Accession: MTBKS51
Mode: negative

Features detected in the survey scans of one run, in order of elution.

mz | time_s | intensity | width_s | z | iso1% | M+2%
587.055 | 363 | 1.3e1 | 3 | - | - | -
168.836 | 363 | 1.3e1 | 6 | - | - | -
118.994 | 363 | 6.1e0 | 4 | - | - | -
133.015 | 364 | 6.6e0 | 3 | - | - | -
690.103 | 364 | 8.8e0 | 3 | - | - | -
103.919 | 365 | 1.1e1 | 4 | - | - | -
125.874 | 366 | 1.6e1 | 4 | - | - | -
112.983 | 366 | 8.1e0 | 5 | - | - | -
112.989 | 367 | 4.1e0 | 5 | - | - | -
225.111 | 368 | 3.3e1 | 5 | - | - | -
170.834 | 368 | 1.9e1 | 10 | - | - | -
128.928 | 368 | 5.1e0 | 6 | - | - | -
689.283 | 368 | 4.1e0 | 2 | - | - | -
174.880 | 369 | 1.1e1 | 3 | - | - | -
195.810 | 369 | 4.1e0 | 5 | - | - | -
226.110 | 369 | 5.5e0 | 4 | - | - | -
429.177 | 370 | 3.0e1 | 4 | - | - | -
127.870 | 370 | 1.3e1 | 9 | - | - | -
162.983 | 370 | 1.1e1 | 3 | - | - | -
217.864 | 370 | 6.1e0 | 4 | - | - | -
565.338 | 370 | 6.1e0 | 6 | - | - | -
159.866 | 370 | 8.1e0 | 6 | - | - | -
152.898 | 370 | 6.1e0 | 7 | - | - | -
178.983 | 370 | 5.1e0 | 4 | - | - | -
837.326 | 371 | 1.1e1 | 3 | - | - | -
551.174 | 371 | 2.0e1 | 5 | - | - | -
603.332 | 371 | 7.8e0 | 5 | - | - | -
183.014 | 372 | 1.5e1 | 18 | - | - | -
123.902 | 372 | 6.7e0 | 8 | - | - | -
533.301 | 372 | 6.1e0 | 3 | - | - | -
171.882 | 372 | 4.2e0 | 3 | - | - | -
520.323 | 372 | 8.9e0 | 5 | - | - | -
118.927 | 372 | 4.1e0 | 3 | - | - | -
551.158 | 374 | 1.5e1 | 5 | - | - | -
103.920 | 374 | 1.4e1 | 4 | - | - | -
117.925 | 374 | 7.1e0 | 6 | - | - | -
162.838 | 375 | 1.4e1 | 3 | - | - | -
821.319 | 375 | 3.5e1 | 6 | - | - | -
125.871 | 375 | 2.4e1 | 7 | - | - | -
103.917 | 375 | 1.3e1 | 4 | - | - | -
190.923 | 375 | 6.1e0 | 8 | - | - | -
617.273 | 376 | 7.1e0 | 8 | - | - | -
115.920 | 377 | 2.0e1 | 32 | - | - | -
197.803 | 377 | 6.1e0 | 4 | - | - | -
168.835 | 377 | 1.6e1 | 5 | - | - | -
160.849 | 378 | 1.3e1 | 3 | - | - | -
565.348 | 378 | 1.1e1 | 3 | - | - | -
114.931 | 378 | 6.1e0 | 5 | - | - | -
102.948 | 378 | 2.4e1 | 15 | - | - | -
476.105 | 378 | 1.1e1 | 4 | - | - | -
170.830 | 379 | 2.0e1 | 4 | - | - | -
523.340 | 379 | 1.2e1 | 3 | - | - | -
206.971 | 379 | 1.2e1 | 5 | - | - | -
113.023 | 379 | 3.0e0 | 4 | - | - | -
520.330 | 380 | 1.6e1 | 4 | - | - | -
168.839 | 380 | 1.4e1 | 11 | - | - | -
123.900 | 380 | 1.0e1 | 5 | - | - | -
659.265 | 380 | 9.1e0 | 4 | - | - | -
162.978 | 380 | 1.3e1 | 5 | - | - | -
146.940 | 380 | 1.2e1 | 6 | - | - | -
178.974 | 380 | 9.1e0 | 4 | - | - | -
125.877 | 381 | 1.9e1 | 4 | - | - | -
160.843 | 381 | 1.5e1 | 3 | - | - | -
640.092 | 382 | 9.1e0 | 6 | - | - | -
217.865 | 382 | 6.1e0 | 7 | - | - | -
117.925 | 382 | 1.4e1 | 6 | - | - | -
438.032 | 383 | 8.1e0 | 3 | - | - | -
122.893 | 383 | 5.1e0 | 3 | - | - | -
660.254 | 383 | 6.1e0 | 4 | - | - | -
561.325 | 384 | 1.6e1 | 5 | - | - | -
183.015 | 384 | 1.5e1 | 3 | - | - | -
531.254 | 384 | 4.1e0 | 3 | - | - | -
469.162 | 384 | 6.6e0 | 5 | - | - | -
179.109 | 384 | 6.1e0 | 5 | - | - | -
152.906 | 384 | 5.1e0 | 3 | - | - | -
125.870 | 385 | 1.9e1 | 11 | - | - | -
103.919 | 385 | 1.3e1 | 4 | - | - | -
173.871 | 385 | 1.1e1 | 6 | - | - | -
565.345 | 385 | 5.1e0 | 5 | - | - | -
777.332 | 385 | 5.1e0 | 4 | - | - | -
632.231 | 386 | 3.0e0 | 4 | - | - | -
117.930 | 387 | 1.2e1 | 7 | - | - | -
519.303 | 387 | 1.1e1 | 4 | - | - | -
162.839 | 388 | 1.1e1 | 6 | - | - | -
521.319 | 388 | 6.1e0 | 5 | - | - | -
391.189 | 388 | 5.1e0 | 4 | - | - | -
141.872 | 389 | 8.1e0 | 4 | - | - | -
199.850 | 389 | 6.6e0 | 5 | - | - | -
112.987 | 389 | 5.1e0 | 3 | - | - | -
129.869 | 389 | 4.1e0 | 5 | - | - | -
183.012 | 389 | 1.7e1 | 9 | - | - | -
103.921 | 389 | 1.5e1 | 5 | - | - | -
134.991 | 389 | 8.1e0 | 4 | - | - | -
125.874 | 390 | 2.1e1 | 5 | - | - | -
170.839 | 390 | 1.8e1 | 5 | - | - | -
118.992 | 390 | 6.1e0 | 4 | - | - | -
180.859 | 390 | 1.1e1 | 4 | - | - | -
575.299 | 391 | 8.1e0 | 7 | - | - | -
127.870 | 391 | 1.5e1 | 12 | - | - | -
178.972 | 392 | 7.7e0 | 3 | - | - | -
